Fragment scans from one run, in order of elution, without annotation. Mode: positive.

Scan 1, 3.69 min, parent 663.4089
High (30-100%): 229.1385 | Mid (5-30%): 322.1657	183.1292	230.1414	70.0315	323.1702	239.1236	211.1268 | Low (0-5%): 407.2585	86.0652	439.2867	197.1094	435.2540	184.1326	120.0537	342.2301	129.0767	225.1069	231.1467	240.1272	110.0444	136.0501	440.2866	408.2656

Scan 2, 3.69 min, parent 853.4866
High (30-100%): 183.1293	413.1761	385.1795	211.1268	595.3237	441.3018	623.3190	510.2317	266.1003 | Mid (5-30%): 324.2181	414.1791	596.3260	624.3223	386.1829	217.1165	231.1544	511.2340	184.1323	442.3038	736.4053	229.1382	70.0314	482.2373	212.1288	86.0658	737.4108	267.1031	625.3251

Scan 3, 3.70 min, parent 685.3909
High (30-100%): 685.3906 | Mid (5-30%): 572.3043	110.0439	573.3066	120.0545	229.1390	86.0662	129.0769	184.0879 | Low (0-5%): 183.1290	136.0509	211.1267	462.2658	70.0312	245.1135	461.2686	163.0172	429.2414	683.3242	682.3652	217.1138	475.2489	156.0550	244.1129	159.0688	227.0867	683.3829	683.2617

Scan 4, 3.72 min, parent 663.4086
High (30-100%): 229.1385 | Mid (5-30%): 322.1655	183.1296	230.1405	70.0317	239.1227	120.0538	211.1261	323.1673	86.0650	129.0770 | Low (0-5%): 136.0517	197.1116	661.3497	110.0434	163.0188	439.2830	225.1071	407.2608	184.1328	244.1129	661.2958	240.1261	155.0580	156.0533	195.0656	660.3281	435.2524

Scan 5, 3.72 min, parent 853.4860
High (30-100%): 441.3025	183.1294	211.1265	324.2174	385.1790	413.1757	387.2304	217.1160	625.3672 | Mid (5-30%): 266.0995	512.2853	442.3083	231.1541	623.3192	595.3196	738.4587	229.1384	510.2325	245.1140	268.1518	415.2246	597.3736	70.0316	685.4329	626.3711	484.2875	86.0665	455.2596

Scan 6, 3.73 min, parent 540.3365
High (30-100%): 86.0656	120.0544	110.0435	296.1493 | Mid (5-30%): 245.1712	183.1289	129.0768	199.1603	211.1284	195.0672	155.0588	229.1405	70.0317	163.0167	226.1019	84.0492	538.2549	136.0529	268.1544	159.0693	183.0544	538.2031	156.0551	339.1889	297.1357	217.1167	231.1024	537.2295

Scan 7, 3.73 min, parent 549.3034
High (30-100%): 247.1026	127.0135	285.1721	229.0901	211.1278	120.0543	129.0765	227.0863 | Mid (5-30%): 85.0346	86.0654	110.0440	229.1393	239.1625	197.1135	70.0319	145.0275	183.1288	207.0956	267.1608	136.0512	103.0463	183.0954	248.1056	163.0173	96.9986	159.0688	286.1748	195.0684

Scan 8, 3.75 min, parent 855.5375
High (30-100%): 211.1263	441.3030	855.5374	183.1299	324.2188	217.1160	625.3708 | Mid (5-30%): 512.2845	229.1384	387.2312	439.2887	231.1551	738.4512	70.0318	597.3727	245.1138	268.1534	415.2340	120.0546	853.4124	442.3074	609.3984	685.4288	484.2896	853.5751	413.1781	852.4241	86.0651

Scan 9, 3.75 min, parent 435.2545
High (30-100%): 207.0947	335.1848	151.0998 | Mid (5-30%): 222.0930	208.0989	179.0973	120.0537	165.0801	336.1890	116.0433	229.1386	289.1770	292.1889	435.2600	152.1034	129.0775	86.0650	193.0799	110.0412 | Low (0-5%): 195.0683	204.0809	183.1317	433.1813	156.0524	132.0573	136.0505	81.0015	433.2271

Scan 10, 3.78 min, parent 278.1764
High (30-100%): 191.0660	218.0916	233.1164	117.0430	205.0825	105.0415	91.0240	155.0631	178.0575	179.0645	203.0666 | Mid (5-30%): 278.1769	204.0742	192.0715	129.0442	193.0817	115.0269	217.0837	234.1193	219.0947	141.0455	206.0858	190.0586	103.0250	180.0680	118.0464 | Low (0-5%): 231.1005	153.0467

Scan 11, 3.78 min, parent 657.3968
High (30-100%): 228.1540	183.1287	283.1527	211.1275	217.1158	245.1135	229.1390	120.0537	86.0653 | Mid (5-30%): 278.1765	70.0313	430.2287	136.0514	281.1384	195.0681	129.0775	263.1237	296.1485	184.1327	655.2844	110.0427	455.2547	184.0857	284.1539	156.0547	197.1106	654.2442	175.0977

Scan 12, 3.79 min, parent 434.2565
High (30-100%): 335.1848	434.2549	222.0941	207.0949 | Mid (5-30%): 86.0660	120.0539	129.0764	84.0493	110.0434	336.1897	70.0312	151.0995	165.0808	182.0973	130.0383	195.0651	136.0510	292.1882	289.1772	183.1291	188.0486	185.1445	162.0697	159.0713	211.1267	155.0589	126.0651	161.0397

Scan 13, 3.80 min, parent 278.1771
High (30-100%): 191.0661	218.0916	117.0430	233.1163	105.0417	205.0826	91.0241	179.0647	203.0672	155.0627	204.0740	178.0571 | Mid (5-30%): 192.0717	129.0444	278.1769	115.0271	193.0810	217.0840	219.0952	234.1195	141.0459	206.0864	190.0581	118.0466	84.0495	153.0462	103.0257	180.0688

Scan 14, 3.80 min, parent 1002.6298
High (30-100%): 1002.6298 | Low (0-5%): 760.4646	671.4161	590.3538	489.3044	180.0822	390.2312	873.5539	493.3022	392.2476	572.3439	689.4225	475.2876	761.4642	663.4052	211.1268	687.4070	487.2857	293.1727	889.5387	574.3635	984.6178	120.0534	871.5374	592.3707	229.1381	588.3417	958.6027

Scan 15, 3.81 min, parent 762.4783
High (30-100%): 229.1389	183.1292	86.0649 | Mid (5-30%): 421.2391	211.1277	120.0555	70.0316	324.1839	129.0771	195.0677	184.1336	253.1741	110.0433	760.3816	422.2493	136.0509	184.0866	278.1752	230.1427	439.2832	534.3203	759.4066	759.3312	398.1731	163.0163	155.0589	760.2802	245.1158

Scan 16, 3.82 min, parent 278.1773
High (30-100%): 191.0664	218.0921	117.0431	105.0416	233.1165	91.0243	205.0824	155.0627	204.0742	203.0672	179.0650	178.0574 | Mid (5-30%): 192.0720	129.0446	278.1772	193.0811	115.0274	217.0836	219.0946	141.0459	234.1198	190.0583	206.0865	103.0257	84.0498	153.0470	118.0467	180.0688

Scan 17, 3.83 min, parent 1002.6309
High (30-100%): 1002.6294 | Mid (5-30%): 760.4620	671.4097 | Low (0-5%): 390.2307	489.3037	572.3414	590.3534	761.4637	873.5521	689.4202	229.1374	211.1289	591.3585	277.1407	310.2025	871.5425	999.4788	874.5516	984.6118	1000.5261	70.0319	475.2866	293.1715	588.3397	889.5432	184.0891	762.4666	672.4152

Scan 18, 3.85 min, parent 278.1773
High (30-100%): 191.0660	218.0918	233.1165	117.0429	205.0828	91.0241	105.0416	155.0627	179.0648	203.0673	204.0744	178.0574 | Mid (5-30%): 192.0719	129.0445	278.1770	115.0274	193.0809	217.0844	206.0869	219.0954	141.0454	234.1208	106.0451	168.0443	118.0466	190.0582	84.0494	103.0258

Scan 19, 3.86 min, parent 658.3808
High (30-100%): 229.1382 | Mid (5-30%): 283.1516	217.1171	120.0540	86.0656	70.0316	183.1291	245.1130	211.1263	230.1416	656.3215	278.1797	281.1358	158.0950	263.1264	110.0432	129.0772	284.1540	136.0504	376.2133 | Low (0-5%): 655.2947	228.1527	184.0888	195.0673	244.1163	175.0973	187.0876	159.0699

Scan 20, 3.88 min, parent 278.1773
High (30-100%): 191.0662	117.0429	218.0916	233.1156	105.0415	205.0822	91.0238	203.0672	155.0632	179.0646	204.0744	178.0574	192.0721 | Mid (5-30%): 129.0442	278.1768	115.0269	217.0842	193.0818	168.0441	219.0964	141.0460	190.0577	234.1212	206.0869	92.0277	84.0499	153.0467	180.0670

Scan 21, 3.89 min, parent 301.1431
High (30-100%): 153.0793 | Mid (5-30%): 301.1420	137.0461	138.0543	257.1495	105.0419	111.0639	146.0729	103.0253	120.0541	124.0385	229.1537	255.1341	154.0823	151.0614	110.0438	91.0247	227.1415 | Low (0-5%): 283.1305	123.0308	129.0774	132.0525	79.0228	200.1440	165.0823	230.1553	83.0274	175.0605

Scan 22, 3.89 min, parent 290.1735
High (30-100%): 248.1240 | Mid (5-30%): 290.1743	204.0594	247.1172	249.1284	205.0656	110.0432	120.0529	176.0611	148.0623	103.0243	164.0606	137.0461	206.0757	208.1279	157.0845	129.0755	84.0489 | Low (0-5%): 130.0397	173.0615	150.0666	160.0538	95.0217	86.0650	70.0351	81.0022	189.0826	262.1736

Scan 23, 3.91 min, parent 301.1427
High (30-100%): 153.0790 | Mid (5-30%): 301.1439	105.0418	103.0262	138.0539	257.1499	91.0242	154.0812	124.0361	120.0542	255.1349	110.0433	152.0707	146.0736	111.0649	151.0636	83.0284	229.1550	132.0535	192.0817	109.0475	137.0467	136.0509	169.0795	70.0307	106.0410	108.0526	191.0531

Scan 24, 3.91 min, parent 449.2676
High (30-100%): 449.2673 | Mid (5-30%): 221.1119	120.0546	110.0427	163.0181	165.1177	86.0649	129.0761	266.1685	222.1141	264.0870	179.0978	193.1145	195.0694	70.0311	190.0672	183.1303	231.1067	351.1794	136.0502	156.0779 | Low (0-5%): 194.0993	241.1225	84.0490	162.0648	447.2141	292.1447	135.0195

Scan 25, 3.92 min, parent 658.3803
High (30-100%): 229.1383	283.1512 | Mid (5-30%): 217.1172	183.1298	120.0543	70.0316	230.1416	86.0648	245.1123	281.1390	228.1552	211.1257	110.0444	136.0512	129.0782	195.0683	84.0496	158.0969	284.1580 | Low (0-5%): 656.3599	163.0176	130.0398	156.0543	159.0669	473.2701	376.2129	170.0385	307.1493

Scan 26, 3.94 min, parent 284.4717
High (30-100%): 110.0431	156.0542	211.1008 | Mid (5-30%): 228.1285	242.0998	167.0405	169.0814	70.0323	235.1015	176.0515	241.0838	162.0794	185.0502	130.0392	84.0513	282.1006	240.0854	148.0512	185.0830	111.0455	120.0544	231.1076	137.0455	207.1080	212.0973	86.0669	204.0858	129.0773

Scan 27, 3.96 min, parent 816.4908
High (30-100%): 136.0510	501.2677	572.3060	338.1981 | Mid (5-30%): 473.2715	502.2711	573.3098	86.0655	235.0916	137.0547	339.2008	348.1823	245.1709	474.2745	310.2024	185.1084	685.3929	157.1115	249.1456 | Low (0-5%): 277.1417	207.0951	503.2726	574.3115	686.3968	544.3113	479.2828	316.2119	349.1864

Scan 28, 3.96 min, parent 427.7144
High (30-100%): 348.1656	86.0658	371.1700	427.7142	371.6721	348.6684 | Mid (5-30%): 411.1853	110.0442	349.1677	425.1888	298.0964	316.1076	380.1755	393.1727	136.0502	120.0556	372.1808	292.1202	156.0560	147.0203	195.0667	377.1904	280.0867	231.1031	421.1714	254.1113	305.1300	376.1480

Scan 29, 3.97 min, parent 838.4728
High (30-100%): 838.4724 | Mid (5-30%): 725.3865	726.3928 | Low (0-5%): 612.2985	136.0507	501.2672	572.3085	679.3807	835.4053	836.4202	86.0660	727.3975	338.1965	707.3727	380.1524	229.1376	427.7175	680.3862	835.5198	613.3113	283.0959	473.2736	183.1283	211.1281	573.3129	834.4691	779.3677	566.2921

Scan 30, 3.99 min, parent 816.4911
High (30-100%): 136.0511	501.2675	572.3064	338.1979 | Mid (5-30%): 473.2716	502.2701	573.3096	86.0654	235.0920	137.0543	339.2008	245.1704	310.2018	185.1084	348.1818	474.2746	157.1110	685.3941 | Low (0-5%): 249.1447	277.1416	574.3125	207.0948	503.2740	686.3965	479.2805	544.3125	316.2112	349.1851

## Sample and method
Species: Paenibacillus
Acquired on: impact HD
Study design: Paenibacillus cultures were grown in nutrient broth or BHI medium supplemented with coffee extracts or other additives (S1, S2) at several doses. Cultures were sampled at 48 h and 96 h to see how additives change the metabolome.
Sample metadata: treatment: coffee extract; material: bacterial culture extract; medium: Nutrient Broth; time: 48 h
Study: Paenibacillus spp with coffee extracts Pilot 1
